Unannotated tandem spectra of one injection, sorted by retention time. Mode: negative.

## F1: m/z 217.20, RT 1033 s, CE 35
Mass	112.29	132.30	152.44	154.35	156.35	157.07	158.30	170.41	176.22	178.42	180.49	188.44	189.28	196.34
I(rel)	49	47	44	28	100	39	19	15	23	58	32	15	17	39

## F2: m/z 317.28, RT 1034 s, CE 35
Mass	164.63	168.35	192.29	212.26	216.44	232.30	236.32	256.25	276.22	277.19	278.27	296.28	297.29	298.19
I(rel)	9	32	29	17	12	12	100	12	80	20	26	85	57	35

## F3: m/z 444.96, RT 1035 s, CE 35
Mass	212.38	236.29	300.51	318.43	320.52	322.57	324.31	336.38	340.67	352.43	384.37	404.37	424.32	426.37
I(rel)	34	34	100	42	50	48	37	45	53	63	40	54	71	45

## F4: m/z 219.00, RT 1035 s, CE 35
Mass	132.33	136.26	138.21	146.07	154.30	154.91	155.38	156.28	158.35	172.44	173.35	178.44	198.28
I(rel)	3	15	11	5	85	5	10	59	3	100	4	6	30

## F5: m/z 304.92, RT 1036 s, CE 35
Mass	130.28	174.34	180.43	192.23	196.46	200.35	220.47	240.06	244.32	256.53	260.42	264.37	284.27	286.21
I(rel)	100	78	16	15	11	17	56	13	34	14	18	29	29	19

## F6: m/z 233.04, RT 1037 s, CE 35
Mass	132.16	134.17	166.26	186.27	212.42	214.28	233.43
I(rel)	76	100	8	4	9	79	7

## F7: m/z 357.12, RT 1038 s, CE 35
Mass	116.19	188.36	204.39	230.52	232.19	272.22	274.17	292.36	296.37	312.60	316.35	318.29	336.33	338.39
I(rel)	18	22	17	15	29	16	15	47	18	21	100	23	90	22

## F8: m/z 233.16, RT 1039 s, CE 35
Mass	132.12	134.20	134.91	148.26	160.29	172.37	191.91	204.40	212.25	214.27	233.33
I(rel)	43	38	5	5	9	25	4	13	5	100	12

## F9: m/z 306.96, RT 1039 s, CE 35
Mass	132.13	146.32	182.45	202.32	214.14	216.57	220.53	222.52	224.32	242.19	266.54	278.40	286.31	288.49
I(rel)	100	32	61	94	35	42	32	47	94	76	87	34	89	42

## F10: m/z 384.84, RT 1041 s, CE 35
Mass	208.86	220.53	230.34	260.30	260.97	280.26	304.31	316.48	318.25	320.33	324.37	344.52	364.32	366.51
I(rel)	29	19	19	25	31	18	33	54	20	64	39	100	56	24

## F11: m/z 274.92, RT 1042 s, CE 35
Mass	132.12	140.18	162.36	170.49	186.44	206.20	210.24	211.38	214.53	226.47	230.41	232.24	234.46	254.53
I(rel)	47	21	14	41	18	27	17	18	29	23	31	26	19	100

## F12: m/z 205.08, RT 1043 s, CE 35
Mass	116.22	120.36	122.41	136.29	140.38	144.28	148.44	156.24	158.20	158.90	164.44	184.31	186.20	205.41
I(rel)	69	85	20	29	50	34	19	24	60	19	100	54	27	21

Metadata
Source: Mus musculus
Acquired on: ABI Sciex 5500 QTrap
Study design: Lipidomics of mouse embryonic lenses at E18.5 comparing Gpx4 knockout with wild type to test how GPX4 loss affects phospholipids and oxidized phospholipids. Four pooled lens samples per genotype were each acquired with three scan types.
Material: embryonic eye lens
Time: embryonic day 18.5
Genotype: Gpx4 knockout
Method: EMS with IDA, negative mode, C18
Sample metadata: sample source: Eye lens tissue
Dataset: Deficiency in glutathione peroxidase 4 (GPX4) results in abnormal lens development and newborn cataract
